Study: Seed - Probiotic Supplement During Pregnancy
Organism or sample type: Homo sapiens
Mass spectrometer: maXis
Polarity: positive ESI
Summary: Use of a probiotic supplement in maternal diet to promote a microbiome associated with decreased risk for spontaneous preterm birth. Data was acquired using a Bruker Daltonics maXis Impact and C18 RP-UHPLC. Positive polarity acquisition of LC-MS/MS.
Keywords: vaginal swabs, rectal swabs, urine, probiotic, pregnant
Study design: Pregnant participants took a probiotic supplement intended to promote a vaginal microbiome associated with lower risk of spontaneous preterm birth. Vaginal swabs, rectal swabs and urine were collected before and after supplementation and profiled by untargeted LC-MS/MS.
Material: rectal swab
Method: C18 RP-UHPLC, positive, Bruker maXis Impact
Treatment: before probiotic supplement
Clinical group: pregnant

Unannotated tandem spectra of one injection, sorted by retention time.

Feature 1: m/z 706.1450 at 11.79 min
226.952 | 49; 365.136 | 61; 686.803 | 888; 687.137 | 999; 687.470 | 577; 687.804 | 260; 688.142 | 57; 688.471 | 32
706.146 | 899

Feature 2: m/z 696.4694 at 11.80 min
115.965 | 17; 129.986 | 25; 158.966 | 30; 226.951 | 24; 387.232 | 16; 409.776 | 18; 466.298 | 27; 495.319 | 25
496.324 | 19; 524.339 | 16; 679.471 | 19; 680.802 | 64; 681.133 | 18; 681.468 | 24; 693.124 | 30; 693.481 | 29
694.723 | 17; 696.468 | 999

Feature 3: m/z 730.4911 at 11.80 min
129.986 | 54; 158.967 | 67; 226.952 | 100; 453.962 | 42; 662.984 | 43; 686.443 | 117; 686.802 | 850; 687.140 | 999
687.469 | 462; 687.805 | 342; 688.147 | 48; 688.481 | 51; 705.475 | 287; 705.812 | 246; 706.149 | 296; 706.331 | 66
706.479 | 217; 706.814 | 107; 707.147 | 69; 730.491 | 930

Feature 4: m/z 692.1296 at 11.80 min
87.046 | 43; 158.965 | 48; 216.924 | 81; 226.954 | 110; 268.960 | 43; 389.247 | 46; 423.267 | 56; 661.463 | 47
667.787 | 63; 680.799 | 56; 681.503 | 55; 686.800 | 64; 687.137 | 53; 687.469 | 138; 687.805 | 268; 688.138 | 340
688.472 | 999; 688.808 | 579; 689.138 | 203; 689.470 | 47; 689.505 | 47; 692.128 | 370

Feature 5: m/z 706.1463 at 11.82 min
365.135 | 42; 686.802 | 652; 687.136 | 786; 687.472 | 458; 687.807 | 159; 688.139 | 34; 706.147 | 999

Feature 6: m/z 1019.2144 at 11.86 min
174.953 | 35; 216.925 | 31; 226.951 | 35; 265.962 | 36; 686.810 | 63; 687.137 | 66; 687.459 | 31; 1019.211 | 999

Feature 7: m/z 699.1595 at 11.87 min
115.077 | 57; 158.964 | 45; 226.953 | 35; 389.252 | 34; 409.267 | 38; 437.280 | 38; 438.287 | 47; 466.294 | 37
466.810 | 45; 467.310 | 86; 495.323 | 49; 496.331 | 37; 680.797 | 52; 681.135 | 43; 681.466 | 46; 695.725 | 49
695.973 | 39; 696.131 | 922; 696.469 | 999; 696.803 | 774; 697.136 | 329; 697.467 | 120

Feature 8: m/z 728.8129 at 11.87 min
90.977 | 51; 200.952 | 55; 226.952 | 100; 233.173 | 51; 394.927 | 49; 685.443 | 194; 686.437 | 83; 686.800 | 684
687.139 | 442; 687.470 | 225; 687.790 | 134; 688.133 | 119; 705.477 | 508; 705.808 | 452; 706.145 | 999; 706.483 | 928
706.815 | 602; 707.157 | 398; 707.488 | 60; 707.815 | 76; 711.148 | 57; 725.157 | 126

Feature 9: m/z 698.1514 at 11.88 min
115.076 | 32; 226.954 | 86; 379.236 | 36; 389.256 | 46; 409.268 | 40; 409.766 | 41; 438.291 | 53; 438.789 | 31
466.305 | 30; 467.308 | 64; 680.796 | 57; 681.130 | 49; 681.472 | 67; 694.973 | 99; 695.227 | 125; 695.470 | 128
695.728 | 111; 695.977 | 35; 696.133 | 821; 696.230 | 30; 696.468 | 999

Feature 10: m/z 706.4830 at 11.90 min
216.921 | 6; 226.954 | 8; 365.138 | 25; 686.802 | 150; 687.137 | 149; 687.471 | 58; 687.806 | 30; 688.142 | 7
688.474 | 7; 706.483 | 999

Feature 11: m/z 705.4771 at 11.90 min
90.977 | 14; 158.965 | 21; 226.950 | 29; 265.965 | 19; 365.133 | 34; 438.288 | 13; 496.337 | 12; 686.801 | 280
687.136 | 358; 687.473 | 241; 687.803 | 54; 688.135 | 17; 688.478 | 13; 703.503 | 12; 705.477 | 999

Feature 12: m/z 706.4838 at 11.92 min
365.138 | 7; 686.801 | 52; 687.136 | 67; 687.470 | 43; 687.806 | 13; 706.483 | 999

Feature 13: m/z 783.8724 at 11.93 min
216.920 | 13; 226.954 | 8; 255.942 | 5; 337.095 | 5; 467.312 | 8; 686.800 | 8; 687.143 | 9; 687.472 | 6
706.483 | 7; 706.820 | 9; 707.146 | 5; 737.495 | 9; 779.566 | 6; 781.186 | 12; 782.182 | 11; 783.872 | 999

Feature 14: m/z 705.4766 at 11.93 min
157.122 | 13; 158.963 | 28; 216.921 | 15; 226.951 | 15; 265.968 | 21; 365.134 | 48; 380.249 | 14; 409.267 | 25
438.284 | 13; 467.306 | 15; 496.327 | 14; 686.800 | 168; 687.137 | 238; 687.474 | 159; 687.804 | 69; 688.137 | 17
705.477 | 999

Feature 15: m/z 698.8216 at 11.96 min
117.093 | 118; 313.197 | 165; 351.230 | 132; 379.237 | 169; 380.247 | 291; 389.252 | 197; 409.269 | 289; 409.771 | 106
438.287 | 462; 447.293 | 201; 467.307 | 379; 467.814 | 214; 496.330 | 306; 496.833 | 187; 525.352 | 116; 695.226 | 186
695.478 | 175; 695.726 | 263; 696.134 | 899; 696.466 | 999; 696.805 | 571; 697.135 | 305

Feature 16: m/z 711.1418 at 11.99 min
216.923 | 45; 365.138 | 61; 366.146 | 44; 686.805 | 260; 687.139 | 456; 687.467 | 252; 687.799 | 106; 694.974 | 31
706.819 | 87; 707.150 | 217; 707.487 | 999; 707.599 | 46; 707.818 | 574; 708.159 | 137; 708.491 | 106; 709.155 | 47
711.141 | 549

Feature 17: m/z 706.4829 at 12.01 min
686.803 | 6; 687.136 | 7; 706.483 | 999

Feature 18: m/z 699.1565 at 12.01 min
117.092 | 355; 342.220 | 243; 351.224 | 296; 371.239 | 356; 380.248 | 637; 389.250 | 351; 409.269 | 989; 409.772 | 303
438.288 | 788; 438.788 | 481; 447.292 | 544; 467.309 | 999; 467.808 | 613; 496.331 | 883; 496.831 | 382; 505.332 | 299
525.351 | 486; 525.852 | 333; 554.369 | 318; 679.461 | 249; 696.135 | 444; 696.470 | 546

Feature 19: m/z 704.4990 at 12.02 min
117.089 | 310; 216.924 | 310; 365.135 | 427; 380.243 | 423; 389.251 | 482; 409.270 | 431; 409.769 | 421; 438.290 | 442
438.790 | 348; 447.298 | 414; 496.324 | 309; 505.336 | 333; 554.368 | 309; 621.418 | 359; 686.800 | 587; 687.132 | 999
687.469 | 566

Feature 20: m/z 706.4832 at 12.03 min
705.477 | 14; 705.808 | 20; 706.148 | 884; 706.483 | 999; 706.817 | 662

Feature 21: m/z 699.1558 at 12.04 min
117.091 | 297; 175.134 | 349; 186.123 | 309; 331.213 | 312; 351.226 | 312; 371.241 | 388; 380.249 | 708; 380.748 | 302
389.252 | 660; 409.267 | 850; 409.767 | 400; 438.289 | 911; 438.790 | 637; 447.294 | 440; 467.309 | 865; 467.809 | 550
496.328 | 999; 496.833 | 494; 505.332 | 269; 525.351 | 478; 554.371 | 446; 583.394 | 269

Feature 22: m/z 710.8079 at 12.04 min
687.132 | 37; 706.482 | 63; 706.818 | 152; 707.152 | 999; 707.486 | 620; 707.822 | 327; 708.154 | 114; 710.808 | 77

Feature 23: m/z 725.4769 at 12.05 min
706.148 | 869; 706.484 | 999; 706.817 | 640; 707.153 | 305; 707.486 | 62

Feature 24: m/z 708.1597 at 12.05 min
706.148 | 826; 706.483 | 999

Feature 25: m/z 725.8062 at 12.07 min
706.147 | 993; 706.483 | 999; 706.817 | 636; 707.151 | 281; 707.482 | 80

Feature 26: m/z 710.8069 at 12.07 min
706.482 | 44; 706.816 | 194; 707.152 | 999; 707.486 | 589; 707.821 | 291; 708.153 | 52; 710.808 | 71

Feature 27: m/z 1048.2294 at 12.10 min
90.976 | 20; 216.923 | 28; 226.950 | 36; 1048.227 | 999

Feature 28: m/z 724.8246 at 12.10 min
216.924 | 56; 226.950 | 41; 706.148 | 954; 706.483 | 999; 706.816 | 554; 707.151 | 195; 707.488 | 67; 707.816 | 44
724.823 | 210

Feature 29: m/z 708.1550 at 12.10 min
706.148 | 823; 706.483 | 999

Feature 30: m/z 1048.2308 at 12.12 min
158.965 | 86; 216.925 | 40; 226.952 | 158; 362.926 | 18; 402.827 | 17; 421.123 | 18; 504.862 | 17; 639.782 | 17
1048.228 | 999

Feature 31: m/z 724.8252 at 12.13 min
158.964 | 65; 226.952 | 181; 317.903 | 80; 706.148 | 956; 706.484 | 999; 706.817 | 561; 707.150 | 181; 707.489 | 67
724.820 | 139
